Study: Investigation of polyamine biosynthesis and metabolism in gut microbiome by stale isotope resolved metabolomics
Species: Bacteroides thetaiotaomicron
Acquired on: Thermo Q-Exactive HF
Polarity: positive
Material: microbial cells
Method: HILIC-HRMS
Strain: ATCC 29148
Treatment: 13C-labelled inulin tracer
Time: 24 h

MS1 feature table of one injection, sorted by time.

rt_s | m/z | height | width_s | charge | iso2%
567 | 304.1453 | 2.0e5 | 9 | - | -
567 | 87.0446 | 1.2e6 | 4 | - | -
567 | 83.0610 | 5.5e5 | 15 | - | -
568 | 218.1330 | 2.7e5 | 11 | - | -
568 | 246.1450 | 1.9e5 | 11 | - | -
568 | 110.0717 | 1.2e6 | 8 | - | -
568 | 189.1235 | 1.1e6 | 13 | - | -
568 | 220.1011 | 2.8e5 | 15 | - | -
568 | 90.0590 | 2.7e5 | 5 | - | -
568 | 481.2271 | 2.3e5 | 12 | 2 | -
570 | 87.0447 | 2.2e6 | 2 | - | -
570 | 209.1184 | 2.5e5 | 11 | - | -
570 | 416.2255 | 1.4e6 | 13 | 1 | -
570 | 471.2391 | 3.1e5 | 13 | - | -
570 | 539.9344 | 2.1e5 | 4 | - | -
571 | 317.1932 | 3.6e5 | 12 | - | -
571 | 306.6684 | 3.3e5 | 13 | - | -
571 | 408.2343 | 2.1e5 | 15 | - | -
571 | 105.0744 | 1.1e6 | 5 | - | -
571 | 212.0048 | 1.0e6 | 14 | - | -
571 | 134.0450 | 8.9e5 | 7 | - | -
571 | 131.0817 | 6.5e5 | 102 | - | -
571 | 543.9146 | 4.2e5 | 17 | - | -
571 | 451.7114 | 2.1e5 | 9 | 2 | -
572 | 387.1989 | 2.6e5 | 12 | - | -
573 | 208.6165 | 1.4e6 | 14 | - | -
574 | 59.0612 | 2.6e6 | 16 | - | -
574 | 190.0712 | 4.7e5 | 15 | - | -
574 | 539.6004 | 4.1e5 | 11 | - | -
574 | 314.0364 | 3.8e5 | 26 | - | -
574 | 434.7175 | 3.0e5 | 10 | - | -
574 | 225.1236 | 2.6e5 | 10 | - | -
574 | 104.0667 | 2.3e5 | 6 | - | -
574 | 258.1566 | 1.9e5 | 14 | - | -
574 | 105.0744 | 1.7e6 | 3 | - | -
574 | 306.1668 | 1.2e6 | 14 | - | -
574 | 373.1719 | 2.8e5 | 27 | - | -
574 | 647.9742 | 2.2e5 | 12 | - | -
575 | 104.0666 | 2.7e5 | 5 | - | -
577 | 133.0610 | 1.6e6 | 6 | - | -
577 | 570.3000 | 4.0e5 | 14 | - | -
577 | 404.2140 | 2.7e5 | 10 | - | -
578 | 134.0450 | 2.2e6 | 6 | - | -
578 | 175.1080 | 1.2e6 | 15 | - | -
578 | 245.0770 | 6.0e5 | 11 | 1 | -
578 | 239.9997 | 5.0e5 | 18 | - | -
578 | 89.0797 | 4.4e5 | 83 | - | -
578 | 289.1872 | 4.2e5 | 14 | 1 | -
578 | 539.2661 | 4.1e5 | 18 | - | -
578 | 647.3064 | 3.6e5 | 15 | - | -
578 | 319.1978 | 2.9e5 | 19 | - | -
578 | 147.9573 | 2.1e5 | 6 | - | -
578 | 190.1188 | 2.7e6 | 13 | 1 | -
578 | 146.0926 | 2.2e6 | 4 | - | -
578 | 150.0647 | 3.8e5 | 13 | - | -
578 | 104.1323 | 3.3e5 | 2 | - | -
578 | 148.0668 | 3.2e5 | 14 | - | -
578 | 173.0923 | 2.8e5 | 11 | - | -
578 | 131.0535 | 2.7e5 | 19 | - | -
579 | 104.0112 | 3.6e5 | 4 | - | -
579 | 202.6109 | 2.6e5 | 12 | - | -
581 | 304.1617 | 6.1e5 | 13 | - | -
581 | 201.0872 | 4.1e5 | 12 | - | -
581 | 153.0773 | 2.2e5 | 12 | - | -
581 | 84.0450 | 2.0e6 | 14 | - | -
581 | 102.0555 | 1.1e6 | 12 | - | -
581 | 428.2014 | 4.0e5 | 14 | 2 | -
581 | 149.0578 | 2.0e5 | 13 | - | -
583 | 170.0425 | 2.9e5 | 12 | - | -
583 | 304.8725 | 3.0e5 | 3 | - | -
584 | 69.0342 | 1.6e6 | 7 | - | -
584 | 205.0821 | 5.7e5 | 15 | - | -
584 | 270.0102 | 4.0e5 | 28 | - | -
584 | 276.1566 | 3.5e5 | 16 | - | -
584 | 148.0535 | 3.3e5 | 9 | - | -
584 | 104.0667 | 1.0e6 | 9 | - | -
584 | 647.6413 | 3.3e5 | 15 | - | -
585 | 301.1397 | 4.6e5 | 13 | 1 | -
585 | 315.2029 | 2.9e5 | 14 | - | -
585 | 429.2458 | 2.3e5 | 14 | - | -
585 | 504.2492 | 2.3e5 | 8 | - | -
585 | 90.0556 | 2.6e6 | 15 | - | -
585 | 160.1082 | 8.3e5 | 12 | 1 | -
585 | 285.1195 | 3.3e5 | 16 | - | -
587 | 69.0342 | 2.3e6 | 3 | - | -
587 | 262.1037 | 1.9e5 | 15 | - | -
587 | 103.9976 | 3.9e5 | 3 | - | -
587 | 104.1435 | 3.4e5 | 6 | - | -
587 | 147.0959 | 2.8e5 | 12 | - | -
588 | 104.0669 | 1.0e6 | 7 | - | -
588 | 104.0115 | 5.3e5 | 4 | - | -
588 | 406.2066 | 3.6e5 | 15 | - | -
588 | 413.7632 | 3.1e5 | 37 | - | -
589 | 358.2086 | 6.4e5 | 16 | - | -
589 | 248.1131 | 3.5e5 | 18 | - | -
589 | 581.9130 | 2.0e5 | 15 | - | -
590 | 118.1230 | 6.6e5 | 17 | - | -
590 | 246.1165 | 4.9e5 | 14 | - | -
590 | 279.6479 | 2.0e5 | 12 | - | -
591 | 69.0342 | 2.5e6 | 5 | - | -
591 | 105.0681 | 8.0e5 | 9 | - | -
592 | 104.0743 | 1.0e6 | 11 | - | -
593 | 104.0672 | 1.5e6 | 9 | - | -
593 | 105.0681 | 9.1e5 | 2 | - | -
593 | 446.1872 | 5.2e5 | 14 | - | -
593 | 207.1341 | 2.9e5 | 12 | - | -
594 | 360.1502 | 2.4e6 | 16 | 1 | -
594 | 104.0101 | 9.8e5 | 2 | - | -
594 | 442.4088 | 5.4e5 | 25 | 1 | -
594 | 342.1398 | 3.7e5 | 12 | - | -
594 | 284.6583 | 2.1e5 | 14 | - | -
595 | 271.1290 | 7.8e5 | 14 | 1 | -
595 | 68.0502 | 6.0e5 | 19 | - | -
595 | 108.0845 | 5.1e5 | 16 | - | -
595 | 249.1083 | 5.0e5 | 18 | - | -
595 | 480.2253 | 2.8e5 | 15 | - | -
595 | 87.0421 | 2.8e5 | 6 | - | -
595 | 88.0480 | 2.0e6 | 11 | - | -
595 | 105.0681 | 1.0e6 | 3 | - | -
595 | 417.2458 | 2.0e5 | 11 | - | -
596 | 123.0884 | 2.1e5 | 12 | - | -
596 | 114.0610 | 2.1e5 | 8 | - | -
597 | 310.1135 | 3.0e5 | 18 | - | -
597 | 130.1593 | 2.5e6 | 14 | - | -
597 | 59.0612 | 2.4e6 | 6 | 1 | -
597 | 104.0676 | 1.7e6 | 8 | - | -
597 | 105.0681 | 1.0e6 | 5 | - | -
597 | 104.1453 | 4.7e5 | 3 | - | -
597 | 103.7646 | 3.6e5 | 11 | - | -
597 | 104.3789 | 3.2e5 | 12 | - | -
597 | 128.0709 | 2.7e5 | 22 | - | -
597 | 532.2731 | 2.4e5 | 12 | - | -
597 | 342.2026 | 2.1e5 | 21 | - | -
598 | 441.4053 | 2.0e6 | 25 | - | -
598 | 216.0634 | 1.4e6 | 12 | 1 | -
598 | 122.5867 | 1.2e6 | 20 | - | -
598 | 310.1763 | 6.7e5 | 14 | - | -
598 | 104.0778 | 5.0e5 | 13 | - | -
598 | 80.0502 | 2.9e5 | 21 | - | -
598 | 561.7628 | 2.4e5 | 8 | 2 | -
598 | 89.0489 | 1.9e5 | 11 | - | -
599 | 104.1310 | 1.0e6 | 4 | - | -
599 | 383.6960 | 3.2e5 | 13 | - | -
599 | 104.1901 | 2.3e5 | 5 | - | -
599 | 69.0342 | 2.6e6 | 5 | - | -
599 | 104.0752 | 1.6e6 | 9 | - | -
599 | 87.0481 | 2.6e5 | 6 | - | -
600 | 76.0400 | 1.3e6 | 3 | - | -
600 | 315.1584 | 1.3e6 | 31 | - | -
600 | 103.9978 | 5.3e5 | 3 | - | -
600 | 135.0484 | 3.4e5 | 14 | - | -
600 | 228.1174 | 3.4e5 | 12 | - | -
600 | 304.8743 | 1.9e5 | 12 | - | -
601 | 288.1557 | 5.0e5 | 19 | - | -
601 | 137.0911 | 2.6e5 | 9 | - | -
601 | 258.1564 | 2.3e5 | 8 | - | -
601 | 87.0480 | 2.2e5 | 2 | - | -
601 | 101.0602 | 4.9e5 | 13 | - | -
602 | 76.0400 | 2.2e6 | 2 | - | -
602 | 303.1301 | 2.7e5 | 10 | - | -
603 | 338.1823 | 5.4e5 | 16 | 1 | -
603 | 332.5620 | 4.3e5 | 14 | - | -
603 | 415.2301 | 8.6e5 | 13 | - | -
603 | 276.1193 | 7.0e5 | 28 | - | -
603 | 316.1621 | 6.3e5 | 15 | - | -
603 | 271.1039 | 3.2e5 | 10 | - | -
604 | 104.0678 | 7.1e5 | 4 | - | -
604 | 88.0399 | 5.9e5 | 12 | - | -
604 | 116.0346 | 3.1e5 | 11 | - | -
605 | 59.0612 | 2.7e6 | 5 | 1 | -
605 | 260.1358 | 2.5e5 | 11 | - | -
605 | 103.1316 | 5.8e5 | 153 | - | -
605 | 607.7738 | 2.1e5 | 9 | - | -
606 | 204.1175 | 4.4e5 | 12 | - | -
606 | 124.0872 | 2.5e5 | 20 | - | -
607 | 413.3741 | 3.1e5 | 12 | - | -
607 | 414.2099 | 2.1e5 | 12 | - | -
608 | 156.0770 | 1.9e6 | 56 | - | -
609 | 163.1330 | 1.9e6 | 72 | - | -
609 | 233.1247 | 1.7e6 | 14 | 1 | -
609 | 175.1079 | 1.2e6 | 13 | - | -
609 | 231.0978 | 1.0e6 | 14 | 1 | -
609 | 303.1777 | 7.9e5 | 12 | - | -
609 | 208.1189 | 2.0e5 | 14 | - | -
609 | 130.0865 | 2.0e5 | 23 | - | -
610 | 184.0736 | 2.3e6 | 24 | - | -
610 | 276.1669 | 2.2e6 | 11 | 1 | -
610 | 175.1192 | 6.6e5 | 18 | - | -
610 | 472.2517 | 4.5e5 | 11 | 1 | -
610 | 137.0913 | 4.1e5 | 13 | - | -
610 | 347.1927 | 3.4e5 | 15 | - | -
610 | 185.6137 | 2.1e5 | 4 | - | -
610 | 376.1717 | 1.9e5 | 18 | - | -
610 | 165.5989 | 2.8e5 | 12 | - | -
610 | 392.7250 | 2.8e5 | 12 | 2 | -
611 | 282.2794 | 2.0e5 | 3 | - | -
612 | 165.6022 | 2.5e6 | 13 | - | -
612 | 151.0973 | 1.6e6 | 14 | 2 | -
612 | 331.1993 | 7.6e5 | 14 | - | -
612 | 416.1960 | 4.2e5 | 15 | 2 | -
612 | 430.1992 | 2.1e5 | 8 | - | -
612 | 176.0937 | 2.0e5 | 5 | - | -
613 | 105.0744 | 2.3e6 | 12 | - | -
613 | 325.1621 | 4.3e5 | 14 | 1 | -
613 | 333.1883 | 3.3e5 | 18 | - | -
613 | 329.1700 | 3.1e5 | 14 | - | -
613 | 346.1722 | 2.1e5 | 15 | - | -
613 | 275.1715 | 4.3e5 | 18 | - | -
613 | 182.0449 | 2.5e5 | 11 | - | -
613 | 329.1754 | 2.2e5 | 4 | - | -
614 | 173.0212 | 6.3e5 | 12 | - | -
614 | 192.0327 | 3.1e5 | 17 | - | -
616 | 247.1292 | 2.7e5 | 12 | - | -
616 | 176.1103 | 3.0e5 | 13 | - | -
617 | 177.1003 | 4.8e5 | 13 | 1 | -
617 | 274.1511 | 4.4e5 | 16 | - | -
617 | 351.1989 | 3.1e5 | 10 | - | -
617 | 165.1388 | 2.8e5 | 20 | - | -
617 | 373.1830 | 2.6e5 | 15 | - | -
617 | 116.0710 | 3.9e5 | 38 | - | -
618 | 198.0851 | 7.0e5 | 13 | - | -
618 | 216.1219 | 2.6e5 | 4 | - | -
618 | 70.0661 | 2.1e5 | 4 | - | -
619 | 275.1351 | 1.8e6 | 13 | 1 | -
619 | 259.1404 | 9.4e5 | 14 | - | -
619 | 113.0713 | 9.1e5 | 9 | - | -
619 | 306.6589 | 2.6e5 | 20 | - | -
619 | 128.0821 | 2.4e5 | 15 | - | -
619 | 114.0554 | 2.2e5 | 16 | - | -
619 | 393.2458 | 2.0e5 | 10 | - | -
620 | 131.0817 | 1.1e6 | 51 | - | -
620 | 176.1121 | 3.1e5 | 14 | - | -
620 | 497.2652 | 2.3e5 | 16 | - | -
620 | 115.0870 | 2.2e5 | 13 | - | -
620 | 158.0927 | 2.0e5 | 12 | - | -
620 | 314.1641 | 2.3e5 | 4 | 2 | -
620 | 360.1992 | 2.1e5 | 18 | - | -
620 | 290.1459 | 2.1e5 | 9 | - | -
620 | 176.2361 | 1.9e5 | 6 | - | -
621 | 359.1563 | 1.3e6 | 14 | - | -
621 | 178.1072 | 2.9e5 | 14 | - | -
621 | 577.7578 | 2.1e5 | 11 | 2 | -
621 | 396.3951 | 1.1e6 | 67 | 1 | -
622 | 247.1532 | 2.7e5 | 13 | - | -
623 | 375.1989 | 2.2e5 | 22 | - | -
623 | 214.1190 | 2.2e5 | 14 | - | -
623 | 120.0659 | 3.9e5 | 35 | - | -
624 | 161.0922 | 2.8e5 | 13 | - | -
624 | 314.6562 | 2.2e5 | 9 | - | -
624 | 219.1534 | 1.2e6 | 13 | - | -
624 | 191.0664 | 4.0e5 | 13 | - | -
624 | 142.5897 | 3.9e5 | 16 | - | -
624 | 404.2139 | 1.9e5 | 14 | - | -
625 | 333.1771 | 5.9e5 | 13 | 1 | -
625 | 335.1927 | 2.1e5 | 20 | - | -
626 | 136.5897 | 7.0e5 | 6 | - | -
627 | 291.1665 | 2.4e5 | 14 | - | -
627 | 156.5928 | 3.8e5 | 16 | - | -
628 | 284.1720 | 1.2e6 | 14 | - | -
629 | 276.1669 | 2.1e6 | 13 | 1 | -
629 | 305.1821 | 1.9e6 | 13 | 1 | -
629 | 244.1294 | 1.4e6 | 13 | - | -
629 | 343.1730 | 1.2e6 | 14 | 1 | -
629 | 317.1822 | 8.4e5 | 14 | 1 | -
629 | 284.0259 | 6.1e5 | 19 | - | -
629 | 365.1057 | 5.0e5 | 19 | - | -
629 | 148.0970 | 2.6e5 | 20 | - | -
629 | 159.0948 | 2.2e5 | 13 | - | -
630 | 101.0795 | 6.7e5 | 13 | - | -
631 | 106.0867 | 1.1e6 | 5 | - | -
631 | 242.1250 | 5.4e5 | 12 | - | -
634 | 87.0447 | 4.9e5 | 5 | - | -
634 | 358.2086 | 4.0e5 | 14 | - | -
635 | 235.0927 | 1.6e6 | 13 | - | -
635 | 179.6081 | 2.3e5 | 11 | - | -
635 | 234.0433 | 2.1e5 | 13 | - | -
637 | 258.1451 | 1.9e6 | 12 | 1 | -
637 | 106.0867 | 1.8e6 | 8 | - | -
637 | 235.0386 | 5.4e5 | 35 | - | -
637 | 294.6407 | 4.5e5 | 15 | 2 | -
637 | 232.1295 | 4.4e5 | 12 | - | -
637 | 260.1719 | 2.7e5 | 12 | - | -
637 | 185.1161 | 2.5e5 | 15 | - | -
637 | 235.1291 | 2.4e5 | 18 | - | -
637 | 492.2492 | 2.1e5 | 18 | - | -
639 | 105.0703 | 3.0e5 | 8 | - | -
640 | 122.0968 | 5.0e5 | 29 | - | -
640 | 213.6142 | 2.2e5 | 25 | - | -
640 | 262.1037 | 3.9e5 | 20 | - | -
641 | 260.1360 | 2.1e5 | 10 | - | -
641 | 114.0917 | 8.3e5 | 9 | - | -
641 | 234.0773 | 5.2e5 | 31 | - | -
641 | 105.0703 | 2.9e5 | 2 | - | -
642 | 172.0718 | 7.7e5 | 14 | 1 | -
643 | 193.6112 | 1.9e6 | 13 | 2 | -
643 | 386.2148 | 1.4e6 | 14 | 1 | -
643 | 522.2034 | 1.4e6 | 35 | - | -
643 | 540.2635 | 6.9e5 | 11 | - | -
643 | 105.0703 | 3.0e5 | 3 | - | -
644 | 180.0868 | 1.0e6 | 16 | 1 | -
644 | 545.2191 | 7.6e5 | 12 | - | -
644 | 221.0770 | 5.6e5 | 15 | 1 | -
644 | 544.2157 | 2.8e5 | 12 | - | -
644 | 539.2603 | 2.6e5 | 12 | - | -
645 | 399.1447 | 1.1e6 | 21 | - | -
645 | 428.1766 | 3.4e5 | 13 | 1 | -
645 | 352.1664 | 3.1e5 | 12 | 2 | -
645 | 527.1588 | 2.8e5 | 23 | 1 | -
645 | 523.2067 | 2.8e5 | 35 | - | -
645 | 248.0880 | 2.7e5 | 21 | - | -
645 | 432.2206 | 2.0e5 | 17 | - | -
649 | 162.0762 | 1.1e6 | 24 | 1 | -
649 | 380.2030 | 5.6e5 | 17 | 1 | -
649 | 185.1035 | 3.6e5 | 22 | - | -
649 | 249.1447 | 2.4e5 | 18 | - | -
649 | 293.6510 | 2.1e5 | 13 | - | -
649 | 332.1933 | 2.1e5 | 12 | - | -
650 | 404.2141 | 3.0e5 | 17 | - | -
651 | 343.1614 | 3.1e5 | 12 | 1 | -
651 | 158.1541 | 2.2e6 | 27 | - | -
651 | 400.1941 | 3.1e5 | 28 | 1 | -
651 | 363.1876 | 2.1e5 | 12 | - | -
651 | 400.1483 | 2.0e5 | 21 | - | -
652 | 290.1460 | 7.9e5 | 12 | - | -
652 | 273.6353 | 2.9e5 | 14 | 2 | -
652 | 250.1350 | 2.4e5 | 15 | 2 | -
653 | 142.0976 | 2.4e5 | 7 | - | -
654 | 261.1559 | 1.6e6 | 10 | - | -
654 | 289.1620 | 1.1e6 | 12 | 1 | -
654 | 408.2092 | 3.6e5 | 10 | - | -
654 | 227.0640 | 3.3e5 | 10 | - | -
654 | 159.1575 | 2.4e5 | 26 | - | -
654 | 262.1400 | 9.8e5 | 10 | 1 | -
654 | 319.1727 | 1.9e5 | 20 | - | -
656 | 205.0821 | 2.3e6 | 12 | - | -
656 | 275.1715 | 2.0e6 | 9 | 1 | -
657 | 329.1571 | 2.0e6 | 16 | - | -
657 | 303.1777 | 1.2e6 | 9 | 1 | -
657 | 131.0817 | 9.1e5 | 20 | - | -
657 | 142.0977 | 3.3e5 | 8 | - | -
657 | 498.2308 | 2.2e5 | 13 | - | -
657 | 410.2137 | 2.2e5 | 9 | - | -
657 | 364.1721 | 2.1e5 | 22 | - | -
657 | 204.1345 | 1.6e6 | 18 | 1 | -
657 | 362.1559 | 4.9e5 | 14 | - | -
657 | 301.1507 | 3.2e5 | 12 | - | -
657 | 318.1301 | 2.4e5 | 17 | - | -
657 | 374.0577 | 1.9e5 | 19 | - | -
658 | 296.0979 | 1.3e6 | 13 | 1 | -
659 | 330.1607 | 2.6e5 | 17 | - | -
659 | 233.1135 | 2.0e5 | 13 | - | -
659 | 199.9990 | 3.8e5 | 8 | - | -
662 | 278.0638 | 2.7e5 | 11 | - | -
662 | 261.0372 | 2.3e5 | 11 | - | -
662 | 259.1711 | 2.2e5 | 16 | 2 | -
662 | 209.6062 | 2.1e5 | 11 | - | -
663 | 131.0818 | 8.8e5 | 8 | - | -
663 | 132.0116 | 7.1e5 | 13 | - | -
663 | 312.1304 | 1.9e5 | 10 | - | -
664 | 464.7282 | 7.9e5 | 22 | 2 | -
664 | 90.0556 | 2.7e5 | 43 | - | -
666 | 276.1557 | 9.6e5 | 17 | 1 | -
666 | 114.0917 | 9.1e5 | 22 | - | -
666 | 361.1831 | 4.7e5 | 20 | - | -
666 | 275.1464 | 3.9e5 | 10 | - | -
666 | 436.7151 | 3.8e5 | 13 | - | -
666 | 310.1546 | 3.4e5 | 17 | - | -
666 | 338.1749 | 2.0e5 | 12 | 2 | -
668 | 300.1556 | 2.4e5 | 12 | 2 | -
669 | 473.2361 | 1.9e5 | 14 | - | -
669 | 160.0429 | 7.7e5 | 17 | 1 | -
669 | 491.7572 | 2.9e5 | 20 | 2 | -
669 | 176.0378 | 2.8e5 | 16 | - | -
670 | 175.0538 | 3.2e5 | 15 | - | -
672 | 178.0534 | 7.1e5 | 17 | - | -
674 | 244.1294 | 2.4e5 | 14 | - | -
674 | 74.0971 | 4.6e5 | 93 | - | -
675 | 122.0637 | 2.6e5 | 10 | - | -
675 | 173.0923 | 2.1e5 | 13 | - | -
675 | 219.1284 | 1.3e6 | 12 | 1 | -
675 | 242.1865 | 9.9e5 | 25 | 1 | 6
675 | 191.0665 | 6.0e5 | 18 | - | -
675 | 247.1403 | 1.4e6 | 14 | 1 | -
676 | 317.1458 | 2.0e5 | 14 | - | -
676 | 131.0817 | 8.5e5 | 7 | - | -
676 | 202.1189 | 2.2e5 | 12 | - | -
676 | 175.1192 | 1.9e5 | 14 | - | -
677 | 219.1221 | 3.3e5 | 11 | - | -
678 | 163.1330 | 1.8e6 | 36 | - | -
678 | 114.0917 | 9.5e5 | 23 | - | -
678 | 131.0817 | 9.0e5 | 9 | - | -
678 | 247.1039 | 3.9e5 | 11 | - | -
678 | 314.0364 | 6.0e5 | 25 | 1 | -
678 | 103.1316 | 5.2e5 | 23 | - | -
678 | 253.0855 | 2.0e5 | 16 | - | -
679 | 208.0277 | 2.1e5 | 16 | - | -
680 | 398.0689 | 1.0e6 | 13 | 1 | -
680 | 176.9617 | 5.4e5 | 40 | - | -
680 | 391.1711 | 2.3e5 | 12 | - | -
681 | 286.1511 | 1.1e6 | 13 | 1 | -
